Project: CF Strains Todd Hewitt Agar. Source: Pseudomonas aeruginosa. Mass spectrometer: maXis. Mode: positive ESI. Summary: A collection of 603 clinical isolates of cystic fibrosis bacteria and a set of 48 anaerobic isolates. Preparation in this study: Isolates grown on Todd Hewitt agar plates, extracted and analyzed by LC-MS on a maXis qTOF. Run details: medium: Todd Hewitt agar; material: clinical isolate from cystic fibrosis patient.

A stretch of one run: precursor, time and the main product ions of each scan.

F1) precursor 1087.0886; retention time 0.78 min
mz INTENSITY
120.079 8.94
166.088 21.94
232.247 5.36
254.165 5.12
260.204 6.82
339.158 5.52
472.146 6.17
647.571 5.20
922.011 100.00
922.151 3.57
923.011 32.01
924.011 10.56

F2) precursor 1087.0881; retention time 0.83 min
mz INTENSITY
166.086 17.38
167.090 6.67
366.117 4.87
628.660 4.72
922.009 100.00
922.191 4.79
922.607 8.54
923.015 27.93
923.999 4.42
928.057 5.17

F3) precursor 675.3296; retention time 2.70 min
mz INTENSITY
227.101 10.20
241.127 7.29
244.125 5.35
259.095 6.23
260.106 6.41
269.126 6.37
286.147 5.17
333.147 4.98
500.278 6.92
528.274 6.14
546.282 7.29
611.316 4.71
658.301 8.26
675.331 100.00

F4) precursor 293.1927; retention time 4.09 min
mz INTENSITY
120.082 14.22
128.063 13.39
165.137 13.18
186.076 14.65
194.083 29.71
202.122 17.15
211.129 25.73
212.097 20.08
220.131 16.53
230.074 13.81
230.106 100.00
248.116 30.13
249.130 15.06
288.124 13.39

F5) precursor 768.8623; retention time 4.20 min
mz INTENSITY
116.070 8.78
182.079 7.13
205.116 11.59
212.103 11.88
213.121 7.78
229.152 100.00
230.158 18.93
330.129 7.27
343.120 6.70
428.220 7.27
440.247 37.30
441.250 20.59
451.185 6.41
527.274 7.13

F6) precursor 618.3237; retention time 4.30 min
mz INTENSITY
136.075 37.08
183.151 23.99
185.165 58.89
213.158 40.53
229.155 88.53
230.112 100.00
231.118 35.69
309.148 26.81
344.179 33.28
376.224 31.05
430.713 35.47
512.246 26.81
512.750 31.05
616.305 40.72

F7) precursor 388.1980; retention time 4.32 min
mz INTENSITY
149.019 30.27
171.149 50.68
199.146 29.25
206.132 28.56
245.123 28.22
266.121 28.22
311.140 27.22
320.143 83.01
331.658 27.22
345.663 27.22
359.666 39.45
361.672 38.09
368.669 100.00
384.658 47.29

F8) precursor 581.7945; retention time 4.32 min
mz INTENSITY
120.076 19.86
171.149 39.72
183.148 16.44
229.161 22.61
276.134 14.38
375.776 15.41
384.228 19.18
451.736 14.04
483.721 17.13
532.257 39.38
532.761 36.82
533.259 19.69
579.833 14.04
581.790 100.00

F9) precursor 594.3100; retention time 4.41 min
mz INTENSITY
136.079 16.39
241.158 15.47
244.125 14.37
245.114 100.00
246.115 24.68
247.120 20.45
300.196 15.28
326.204 24.68
342.181 19.52
344.186 18.04
427.266 14.55
455.266 35.91
492.344 16.94
583.324 49.37

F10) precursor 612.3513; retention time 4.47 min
mz INTENSITY
199.142 80.57
227.104 38.04
245.112 51.12
287.146 24.78
298.214 47.34
299.216 22.03
300.212 18.07
344.180 100.00
345.184 24.44
469.203 17.90
553.263 29.96
553.772 20.48
583.325 50.59
584.323 24.44

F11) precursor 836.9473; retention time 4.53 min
mz INTENSITY
169.134 25.56
213.084 28.61
245.112 30.13
275.098 20.51
331.161 27.10
344.182 100.00
345.185 34.69
346.182 21.26
360.190 32.15
440.264 23.79
515.299 22.79
527.291 21.01
725.424 57.47
726.412 29.13

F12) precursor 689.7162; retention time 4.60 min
mz INTENSITY
86.098 20.52
116.071 30.93
227.127 14.82
230.111 23.45
360.194 100.00
361.195 23.94
478.253 15.31
511.741 13.20
523.287 12.87
550.265 18.57
609.337 14.00
610.346 12.21
644.343 13.02
653.362 15.31

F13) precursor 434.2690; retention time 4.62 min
mz INTENSITY
97.993 19.20
169.132 23.73
184.136 30.93
188.153 19.74
195.110 32.79
197.125 67.72
232.126 20.26
294.186 22.67
295.134 20.53
296.196 74.12
297.201 21.86
367.268 20.26
393.246 20.00
395.265 100.00

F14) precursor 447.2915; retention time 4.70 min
mz INTENSITY
132.103 6.06
156.078 7.23
158.117 6.74
185.079 6.55
199.090 7.33
227.182 6.35
229.151 11.15
233.187 6.35
301.179 6.35
331.220 10.66
353.138 6.74
387.234 7.82
407.069 6.26
447.290 100.00

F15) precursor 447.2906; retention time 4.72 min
mz INTENSITY
157.012 15.38
179.108 12.95
188.148 15.19
197.081 11.94
217.144 14.78
235.113 24.50
243.123 11.54
261.125 12.55
273.162 10.93
291.114 13.35
298.181 11.74
320.121 11.33
433.180 13.96
447.291 100.00

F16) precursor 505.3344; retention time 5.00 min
mz INTENSITY
87.041 10.89
102.052 9.55
110.072 12.99
202.108 9.55
231.055 9.41
274.119 9.85
289.986 12.09
319.211 10.30
324.937 9.41
332.905 13.13
339.220 11.79
351.973 10.00
478.147 9.25
505.332 100.00

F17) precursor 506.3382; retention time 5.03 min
mz INTENSITY
170.998 37.34
290.003 37.99
316.822 55.35
322.052 42.00
324.970 39.34
329.916 52.66
333.130 42.68
336.218 37.34
366.981 39.99
398.230 41.34
431.701 46.00
482.771 50.00
494.906 49.34
506.333 100.00

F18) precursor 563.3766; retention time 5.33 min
mz INTENSITY
136.086 9.81
142.128 11.08
162.129 8.86
197.084 9.18
234.957 11.40
280.938 9.34
319.150 9.49
326.092 9.34
411.969 9.18
417.174 9.02
431.126 9.65
449.277 9.49
450.820 9.02
563.376 100.00

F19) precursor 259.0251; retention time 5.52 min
mz INTENSITY
82.980 14.70
91.058 20.81
98.975 32.64
106.061 14.28
130.063 18.37
131.000 36.52
149.010 21.63
158.056 17.35
159.066 100.00
167.022 16.94
172.074 34.08
175.063 20.41
184.987 13.67
186.089 34.08

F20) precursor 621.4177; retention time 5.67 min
mz INTENSITY
124.079 18.95
138.883 12.56
146.036 15.86
246.136 12.78
310.766 13.88
387.963 13.00
436.925 14.10
446.942 13.00
448.785 13.00
457.987 13.22
511.072 12.56
511.170 14.98
618.296 15.64
621.418 100.00

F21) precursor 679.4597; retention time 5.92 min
mz INTENSITY
251.000 6.39
300.934 7.76
310.919 6.16
316.111 5.94
318.030 8.91
318.849 6.62
332.234 7.31
333.068 6.39
367.084 6.73
466.341 6.96
497.323 6.05
577.037 6.28
651.432 7.42
679.459 100.00

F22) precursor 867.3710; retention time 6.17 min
mz INTENSITY
437.192 5.15
453.168 100.00
454.169 29.44
455.166 13.18
456.168 3.80

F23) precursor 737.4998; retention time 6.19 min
mz INTENSITY
164.005 9.36
247.073 8.61
344.163 9.22
355.222 9.82
383.282 10.42
437.190 18.13
438.001 8.91
486.289 8.61
526.488 10.12
602.862 8.46
605.066 8.46
669.069 9.06
690.161 10.57
737.496 100.00

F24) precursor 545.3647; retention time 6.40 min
mz INTENSITY
175.027 9.54
190.981 10.50
208.899 11.83
209.089 13.75
234.150 10.11
246.982 14.12
344.122 12.60
357.147 9.92
357.996 12.02
371.841 13.75
457.204 10.69
458.195 10.88
460.717 10.30
545.365 100.00

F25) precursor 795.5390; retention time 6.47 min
mz INTENSITY
117.092 11.79
177.979 11.28
215.101 10.77
248.130 11.62
251.142 11.11
253.061 15.04
438.180 11.45
479.191 10.94
572.756 11.62
574.999 10.60
715.025 11.96
739.319 12.30
755.203 11.11
795.541 100.00

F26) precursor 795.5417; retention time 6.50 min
mz INTENSITY
133.081 12.57
199.051 11.36
298.116 11.77
353.227 12.37
373.057 12.37
440.927 11.56
462.186 10.96
555.644 13.18
596.184 10.96
613.486 10.75
679.035 13.18
697.019 13.18
706.091 12.57
795.541 100.00

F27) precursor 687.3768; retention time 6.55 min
mz INTENSITY
87.941 3.26
317.138 5.12
318.142 3.34
323.158 4.31
335.151 30.15
336.159 5.33
353.163 15.65
409.188 100.00
410.193 32.13
411.194 6.89
412.187 3.81
413.263 3.85
595.327 6.76
596.333 6.93

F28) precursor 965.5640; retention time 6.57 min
mz INTENSITY
357.154 6.45
368.399 6.34
409.189 100.00
410.195 32.25
413.192 14.17
451.183 5.76
528.259 6.11
655.507 18.09
661.414 5.99
699.309 7.49
720.650 8.53
861.248 6.34
903.053 6.45
911.478 7.03

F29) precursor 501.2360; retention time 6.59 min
mz INTENSITY
140.068 17.03
166.202 16.78
196.203 17.03
245.740 15.33
284.099 17.27
301.176 17.03
316.030 14.36
317.142 30.18
319.091 17.76
335.155 67.63
353.164 67.14
409.189 100.00
411.190 17.27
463.122 14.60

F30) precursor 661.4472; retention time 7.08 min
mz INTENSITY
81.070 10.53
99.078 10.20
129.105 9.54
157.121 12.50
215.166 10.53
227.198 9.38
289.077 12.01
295.968 10.69
315.190 10.20
321.240 9.87
365.205 9.38
371.161 11.35
413.258 9.54
661.451 100.00

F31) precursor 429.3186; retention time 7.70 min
mz INTENSITY
130.998 5.50
145.043 4.94
149.127 4.66
159.006 4.66
166.007 5.41
177.016 4.94
279.252 5.60
299.264 5.32
309.289 6.44
311.292 5.50
324.318 4.76
357.219 5.41
371.157 6.25
429.318 100.00

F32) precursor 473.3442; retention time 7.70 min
mz INTENSITY
98.079 10.81
123.081 10.65
150.064 9.86
172.060 10.49
185.077 10.33
193.042 8.43
216.004 9.38
221.111 8.91
224.167 9.06
278.011 9.22
281.996 9.86
410.176 9.54
468.805 9.54
473.347 100.00

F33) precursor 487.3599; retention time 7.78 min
mz INTENSITY
80.950 12.02
105.073 13.83
119.934 10.82
150.129 11.02
175.069 11.43
228.978 10.02
271.139 10.02
291.132 10.62
297.012 10.42
341.274 13.02
359.220 12.43
420.222 10.62
485.834 16.03
487.359 100.00

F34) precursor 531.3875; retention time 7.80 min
mz INTENSITY
108.091 13.15
180.102 12.52
262.135 12.52
297.242 12.32
319.226 13.15
351.340 12.32
365.194 13.57
385.036 11.90
393.224 12.32
419.427 12.73
441.175 12.52
527.904 13.57
529.371 12.94
531.387 100.00

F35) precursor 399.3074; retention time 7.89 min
mz INTENSITY
49.040 6.27
100.969 7.46
102.094 7.73
110.979 8.40
129.071 8.26
131.994 6.27
170.037 6.67
222.088 7.73
231.996 6.80
236.945 8.53
285.110 7.60
290.213 6.00
321.090 6.13
399.307 100.00

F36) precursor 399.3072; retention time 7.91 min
mz INTENSITY
105.073 10.11
107.089 10.60
121.059 9.79
131.002 10.28
147.044 7.67
154.948 9.14
229.191 10.44
295.780 8.00
311.207 10.28
332.978 10.11
337.195 8.48
353.231 10.77
357.143 12.72
399.306 100.00

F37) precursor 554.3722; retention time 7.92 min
mz INTENSITY
95.084 7.76
113.064 8.64
118.097 7.89
139.122 8.26
157.116 9.64
215.144 9.89
233.175 8.01
302.204 8.89
331.195 7.89
376.248 14.65
389.258 10.76
505.363 17.90
530.370 10.14
554.370 100.00

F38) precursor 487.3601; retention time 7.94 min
mz INTENSITY
127.042 11.73
145.043 9.26
148.042 13.99
149.013 10.91
154.093 11.93
202.063 12.55
203.172 10.08
223.061 9.26
233.108 13.38
243.899 10.70
343.135 11.73
398.325 9.67
484.327 9.26
487.362 100.00

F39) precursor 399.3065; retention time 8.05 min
mz INTENSITY
97.066 12.48
118.155 11.41
130.087 14.09
180.014 9.63
184.979 10.88
275.085 10.34
283.259 9.98
285.108 22.81
286.103 10.34
357.199 11.41
359.201 9.98
366.406 21.92
397.233 21.03
399.307 100.00

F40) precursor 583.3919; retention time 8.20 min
mz INTENSITY
115.079 19.14
117.089 22.25
157.101 36.60
186.123 15.55
186.152 15.55
197.115 15.55
233.172 19.14
244.166 16.27
255.178 16.03
429.346 18.42
447.289 34.45
537.603 17.47
553.492 15.31
583.393 100.00

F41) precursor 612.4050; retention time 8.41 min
mz INTENSITY
117.089 14.61
175.098 9.44
175.140 8.98
177.116 9.59
182.082 9.89
186.123 8.67
208.135 10.20
233.173 12.94
259.003 8.83
447.288 11.41
500.258 8.83
505.347 8.98
563.374 11.11
612.400 100.00

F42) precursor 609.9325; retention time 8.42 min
mz INTENSITY
118.082 60.38
176.136 65.36
186.115 63.35
197.112 60.38
215.139 58.42
233.168 84.16
278.903 69.28
291.226 66.31
387.238 59.43
447.284 96.03
523.245 57.42
548.377 58.42
563.378 100.00
607.357 90.10

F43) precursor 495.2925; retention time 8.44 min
mz INTENSITY
139.074 31.40
167.070 83.25
185.082 45.34
186.077 15.70
241.142 20.63
251.045 16.41
320.120 15.34
364.172 21.69
377.200 14.82
379.210 18.69
435.274 18.52
436.271 20.10
493.274 21.34
495.293 100.00

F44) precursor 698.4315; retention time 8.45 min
mz INTENSITY
83.049 15.15
148.955 17.55
269.104 16.35
285.814 14.90
302.180 14.66
309.204 31.74
334.171 25.00
360.223 21.40
365.262 20.43
365.323 15.38
367.173 19.71
371.160 22.84
639.420 28.61
698.433 100.00

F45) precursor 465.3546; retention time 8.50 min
mz INTENSITY
102.099 15.59
115.959 10.08
134.018 12.29
165.923 9.92
198.961 9.29
231.158 12.44
239.152 20.00
252.139 9.45
311.306 14.97
353.236 11.34
420.747 10.71
459.874 10.86
463.309 15.59
465.353 100.00

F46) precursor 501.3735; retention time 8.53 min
mz INTENSITY
113.096 6.06
162.056 5.87
179.067 6.16
197.081 9.54
211.097 18.09
219.115 7.35
221.085 7.86
232.972 5.87
314.202 6.86
330.364 6.06
398.186 6.06
484.966 5.87
498.275 8.65
501.373 100.00

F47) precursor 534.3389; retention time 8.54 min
mz INTENSITY
127.053 9.75
143.113 9.75
192.101 9.18
222.110 11.91
229.207 9.61
296.047 9.61
307.111 15.21
419.237 14.21
422.215 28.12
441.441 9.33
465.359 8.89
478.268 10.19
532.538 9.61
534.336 100.00

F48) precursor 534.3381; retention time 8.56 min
mz INTENSITY
199.025 5.99
222.105 10.93
277.212 5.88
336.294 6.30
354.222 5.99
366.146 12.92
419.238 8.93
422.212 39.70
423.217 9.35
475.282 6.51
478.276 12.29
497.307 7.46
515.228 7.98
534.337 100.00

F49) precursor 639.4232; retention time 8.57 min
mz INTENSITY
125.940 11.52
163.113 13.89
200.093 12.07
216.120 11.33
219.175 100.00
220.178 27.98
222.102 14.07
226.775 11.70
231.100 12.61
240.095 11.88
269.107 11.88
334.165 11.52
583.359 23.58
584.363 12.25

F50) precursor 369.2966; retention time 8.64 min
mz INTENSITY
109.102 16.95
142.101 17.25
143.003 14.92
215.034 14.92
215.128 14.62
223.209 17.83
260.124 19.58
265.123 19.88
314.050 14.92
324.323 45.91
325.320 33.32
351.981 24.86
367.651 17.83
369.298 100.00

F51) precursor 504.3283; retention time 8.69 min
mz INTENSITY
63.082 8.54
119.047 8.42
121.022 13.61
179.068 11.14
188.866 9.41
208.132 19.43
217.106 15.34
224.801 8.17
236.125 12.25
392.206 27.86
393.209 11.63
444.302 12.87
501.307 8.29
504.326 100.00

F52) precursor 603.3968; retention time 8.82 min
mz INTENSITY
144.080 27.32
166.053 14.58
176.070 15.60
239.098 14.58
308.708 15.81
325.207 27.93
326.212 20.95
336.209 14.17
389.202 18.27
399.047 15.81
519.451 14.17
543.378 33.67
544.380 28.34
603.397 100.00

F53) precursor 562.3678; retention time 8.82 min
mz INTENSITY
124.077 13.65
133.085 21.11
135.005 13.65
180.105 16.42
188.105 14.93
243.188 19.82
280.149 14.07
289.175 15.78
333.181 18.13
366.266 15.36
418.288 14.71
504.336 21.33
559.380 15.99
562.367 100.00

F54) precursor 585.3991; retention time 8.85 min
mz INTENSITY
205.175 22.40
234.193 21.59
242.843 17.60
253.140 17.33
263.138 28.27
280.157 33.33
281.159 22.40
421.253 100.00
422.262 21.07
423.249 21.59
448.279 24.27
472.409 21.86
543.148 18.13
582.810 22.67

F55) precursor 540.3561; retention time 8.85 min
mz INTENSITY
109.100 12.70
131.064 14.06
133.084 22.66
166.112 16.80
254.147 14.45
283.258 14.06
310.005 13.09
368.788 14.06
417.241 12.70
424.855 14.26
450.036 12.70
537.335 27.15
538.341 21.68
540.353 100.00

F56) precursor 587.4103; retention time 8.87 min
mz INTENSITY
205.166 21.29
216.132 39.18
226.072 15.21
262.140 31.67
280.161 26.12
322.161 16.10
335.188 20.40
421.255 61.72
470.322 14.67
474.268 15.21
478.239 16.46
526.370 15.38
585.379 24.33
587.412 100.00

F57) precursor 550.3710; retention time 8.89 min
mz INTENSITY
87.045 19.82
117.090 22.63
223.058 17.03
235.131 23.93
258.148 16.59
276.158 27.37
277.166 15.94
322.164 17.68
336.211 15.73
371.098 22.19
378.225 40.09
379.228 25.00
392.238 26.07
550.372 100.00

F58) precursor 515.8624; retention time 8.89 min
mz INTENSITY
117.088 48.60
132.101 51.36
144.077 97.21
166.089 55.55
177.111 65.25
179.106 54.15
188.105 51.36
213.081 100.00
237.150 54.15
254.140 47.21
327.177 45.12
355.788 47.21
406.159 47.91
448.094 43.75

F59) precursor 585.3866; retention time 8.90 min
mz INTENSITY
93.070 9.48
189.120 10.03
214.120 13.60
242.111 10.30
242.132 10.30
260.131 13.33
279.195 12.08
308.200 12.08
317.185 11.26
335.192 17.31
421.256 100.00
422.255 24.72
474.273 10.16
585.390 39.01

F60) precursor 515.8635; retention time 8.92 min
mz INTENSITY
134.090 32.06
144.075 100.00
149.063 39.67
165.051 48.90
197.148 35.33
211.056 30.98
233.187 33.15
282.173 43.48
377.204 38.60
380.326 32.62
383.828 47.83
454.157 31.52
513.327 42.38
513.470 52.73

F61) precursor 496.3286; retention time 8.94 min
mz INTENSITY
97.894 12.95
149.069 12.95
179.118 12.76
205.125 14.48
220.863 12.57
248.123 13.15
284.268 13.71
291.171 27.25
299.200 26.66
335.221 51.61
337.249 14.10
362.770 13.53
411.324 17.14
496.326 100.00

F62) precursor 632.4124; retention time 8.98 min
mz INTENSITY
251.084 7.46
301.213 9.63
302.218 6.68
348.135 8.18
460.267 19.60
461.265 15.04
520.282 20.50
572.390 17.09
573.393 11.52
576.367 6.29
576.445 5.29
629.411 6.35
630.407 14.26
632.413 100.00

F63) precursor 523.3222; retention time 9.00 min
mz INTENSITY
140.066 13.01
151.081 7.81
163.901 7.69
206.116 7.46
223.129 9.50
236.131 7.58
237.114 13.35
264.120 10.63
295.151 8.03
411.204 15.27
465.230 13.92
495.260 7.24
521.304 22.51
523.322 100.00

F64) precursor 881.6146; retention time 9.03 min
mz INTENSITY
164.018 15.71
361.839 12.93
363.308 12.24
404.234 15.71
445.044 15.48
468.314 16.86
479.270 12.47
501.303 13.16
577.533 19.40
715.005 15.01
762.519 13.39
840.507 12.24
879.476 14.78
881.624 100.00

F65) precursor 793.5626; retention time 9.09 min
mz INTENSITY
181.077 9.34
234.169 9.20
283.112 8.91
309.133 9.64
339.225 9.50
371.198 8.46
406.326 9.64
408.177 9.05
475.342 9.05
480.302 8.91
593.765 9.94
690.418 8.46
790.474 8.75
793.563 100.00

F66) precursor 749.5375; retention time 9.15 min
mz INTENSITY
87.047 10.36
112.119 9.15
171.797 9.15
182.216 8.84
193.971 9.15
202.895 10.36
292.160 11.74
380.206 9.30
389.315 9.45
402.195 9.91
535.287 10.36
606.543 11.13
715.228 10.52
749.540 100.00

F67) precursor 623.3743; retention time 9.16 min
mz INTENSITY
227.956 20.13
238.143 19.19
255.079 20.43
258.143 19.81
280.153 27.56
292.160 19.19
371.167 20.13
372.190 21.67
409.272 26.93
421.248 21.67
522.404 30.64
620.384 27.25
621.357 56.35
623.377 100.00

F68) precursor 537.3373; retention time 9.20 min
mz INTENSITY
123.085 11.47
139.075 12.60
163.064 12.12
165.054 12.60
211.106 11.79
213.072 31.18
237.066 14.38
254.135 18.58
278.136 11.63
358.960 11.63
425.213 22.46
426.277 11.96
535.326 20.68
537.338 100.00

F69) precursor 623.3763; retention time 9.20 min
mz INTENSITY
93.072 17.27
116.983 17.27
239.094 47.68
252.132 19.34
257.101 20.62
265.146 18.81
268.009 18.55
295.156 19.85
391.246 19.85
421.251 28.34
508.289 22.68
563.355 23.97
621.356 30.93
623.377 100.00

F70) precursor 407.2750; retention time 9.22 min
mz INTENSITY
137.131 8.17
156.133 11.22
183.026 32.06
192.038 7.86
223.108 7.69
267.108 12.98
295.151 100.00
296.153 9.14
297.155 11.86
298.318 7.21
304.142 8.01
319.144 10.74
333.838 9.94
407.272 41.02

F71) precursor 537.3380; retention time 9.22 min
mz INTENSITY
166.049 15.86
193.051 12.24
209.077 11.03
213.076 46.07
221.114 11.03
236.127 47.58
254.134 16.16
296.153 17.22
423.200 10.72
425.211 23.27
426.272 11.93
477.317 19.34
535.324 17.82
537.338 100.00

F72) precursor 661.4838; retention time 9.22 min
mz INTENSITY
107.965 5.67
149.132 6.13
178.125 5.76
242.092 6.04
381.303 7.68
423.340 5.76
439.205 11.80
443.280 5.86
495.263 9.70
505.332 5.76
523.465 7.96
551.331 9.06
659.378 6.77
661.482 100.00

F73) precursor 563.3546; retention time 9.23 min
mz INTENSITY
177.113 18.75
178.096 22.62
236.162 21.13
238.082 18.75
318.129 20.24
319.133 18.46
337.104 21.13
346.238 18.46
451.221 19.95
488.272 22.62
560.396 32.74
561.336 32.74
561.392 35.72
563.354 100.00

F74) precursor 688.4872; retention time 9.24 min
mz INTENSITY
108.085 21.11
157.104 20.21
175.133 21.25
186.120 19.76
233.173 35.94
291.212 15.12
381.297 43.70
447.288 19.62
505.337 14.07
551.502 100.00
563.371 14.97
679.460 16.02
685.435 29.05
686.440 28.44

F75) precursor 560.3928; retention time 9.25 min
mz INTENSITY
111.046 23.22
117.862 19.26
142.012 15.56
176.070 17.15
214.045 17.42
215.117 20.06
297.983 16.10
311.292 16.36
323.127 16.10
417.329 18.99
448.267 38.79
449.262 20.58
457.281 16.10
560.391 100.00

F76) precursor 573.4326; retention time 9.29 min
mz INTENSITY
123.116 8.29
169.136 7.95
176.062 6.70
209.083 7.39
237.111 6.37
240.132 7.04
267.193 6.59
401.362 6.93
435.077 7.39
462.278 6.70
517.360 8.18
558.545 9.09
571.417 9.43
573.429 100.00

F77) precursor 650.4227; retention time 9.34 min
mz INTENSITY
284.145 18.16
285.148 19.69
297.283 16.63
326.153 25.39
456.301 35.45
478.276 48.80
538.299 19.25
568.414 17.94
569.419 19.04
587.389 21.67
590.399 100.00
591.410 50.10
615.961 18.38
650.421 72.85

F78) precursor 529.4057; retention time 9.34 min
mz INTENSITY
140.080 5.41
156.111 5.41
165.056 5.03
184.896 5.57
185.079 12.07
193.044 4.64
195.069 10.28
211.059 4.49
253.115 5.18
268.253 6.26
507.353 4.64
508.348 4.33
527.201 4.95
529.406 100.00

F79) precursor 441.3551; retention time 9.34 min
mz INTENSITY
97.029 9.33
154.022 9.00
167.033 10.13
185.887 8.04
265.121 9.16
296.235 11.41
310.314 7.71
321.151 10.29
328.184 9.81
341.193 11.25
371.183 8.68
400.272 7.56
439.126 8.20
441.355 100.00

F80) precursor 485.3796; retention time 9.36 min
mz INTENSITY
95.085 4.98
119.084 3.89
134.016 3.81
166.087 4.04
178.112 4.98
184.888 10.11
272.184 4.28
284.911 5.29
317.169 4.67
404.794 3.73
415.208 5.05
417.755 4.20
458.352 3.81
485.379 100.00

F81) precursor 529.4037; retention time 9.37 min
mz INTENSITY
95.086 12.55
121.064 17.27
145.065 11.27
167.070 20.73
183.062 11.82
184.885 9.82
185.079 91.99
185.115 16.91
186.084 10.36
211.060 10.36
284.813 9.64
295.889 11.27
526.288 11.64
529.407 100.00

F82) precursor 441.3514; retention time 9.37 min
mz INTENSITY
99.005 5.74
113.096 5.54
183.070 5.13
209.097 5.64
211.074 9.84
258.127 5.54
265.095 8.41
267.108 5.85
312.000 5.54
328.188 11.49
329.198 5.54
375.904 5.54
386.269 5.64
441.353 100.00

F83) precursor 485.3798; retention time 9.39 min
mz INTENSITY
167.105 5.68
175.043 4.38
184.904 5.03
197.078 4.87
248.243 4.62
254.157 4.46
283.296 6.49
375.184 4.54
377.231 4.95
384.007 5.19
437.486 4.87
460.376 6.08
483.116 4.87
485.379 100.00

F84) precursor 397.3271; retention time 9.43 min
mz INTENSITY
132.090 12.89
134.096 14.44
149.132 12.00
219.041 10.00
223.200 9.56
227.761 11.78
242.928 9.11
287.203 9.33
296.293 10.22
338.291 9.33
357.154 9.78
367.838 11.33
390.854 7.78
397.326 100.00

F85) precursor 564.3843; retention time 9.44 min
mz INTENSITY
258.133 42.97
259.140 18.52
280.116 20.37
310.310 21.85
322.128 17.41
370.260 42.04
371.265 22.41
392.240 49.07
452.256 22.78
453.268 19.63
482.380 36.84
504.368 54.64
505.360 43.70
564.387 100.00

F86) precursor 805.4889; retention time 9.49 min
mz INTENSITY
163.115 31.86
415.174 76.95
416.176 55.71
471.235 61.13
471.576 15.43
472.239 35.28
527.299 100.00
528.306 29.25
563.227 17.03
581.237 31.27
619.287 20.24
731.418 41.67
803.493 17.24
805.487 52.29

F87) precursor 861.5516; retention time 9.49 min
mz INTENSITY
415.175 100.00
416.178 65.77
471.237 69.09
527.300 73.44
528.304 29.20
529.306 17.57
563.226 24.98
564.230 16.19
581.237 52.00
582.239 27.59
619.293 25.88
637.304 38.21
675.352 21.20
731.413 24.06

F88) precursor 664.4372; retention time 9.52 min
mz INTENSITY
166.091 27.66
173.113 14.51
177.111 14.06
177.133 15.87
376.201 15.65
421.249 29.93
429.292 15.20
524.482 20.63
607.389 21.09
608.401 15.87
661.460 19.27
662.366 17.46
662.437 22.22
664.434 100.00

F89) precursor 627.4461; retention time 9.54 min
mz INTENSITY
223.062 29.25
225.057 16.97
308.146 14.37
354.234 14.27
355.069 100.00
356.068 36.43
357.066 18.26
359.031 17.47
371.100 60.79
372.104 16.27
429.091 18.16
445.119 19.36
568.416 20.65
569.423 18.86

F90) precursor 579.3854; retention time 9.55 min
mz INTENSITY
175.132 9.54
226.102 9.86
241.082 11.93
355.135 10.17
405.255 9.70
446.249 15.26
464.256 9.70
465.243 19.40
467.258 29.74
517.342 12.40
529.833 11.93
537.314 11.77
577.366 33.72
579.385 100.00

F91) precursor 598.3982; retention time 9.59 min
mz INTENSITY
89.060 11.29
103.071 11.29
127.149 12.04
144.072 19.91
166.088 19.02
177.111 21.40
188.100 28.83
210.120 11.59
271.267 9.51
346.779 9.66
453.010 10.55
513.357 9.51
537.297 14.56
598.398 100.00
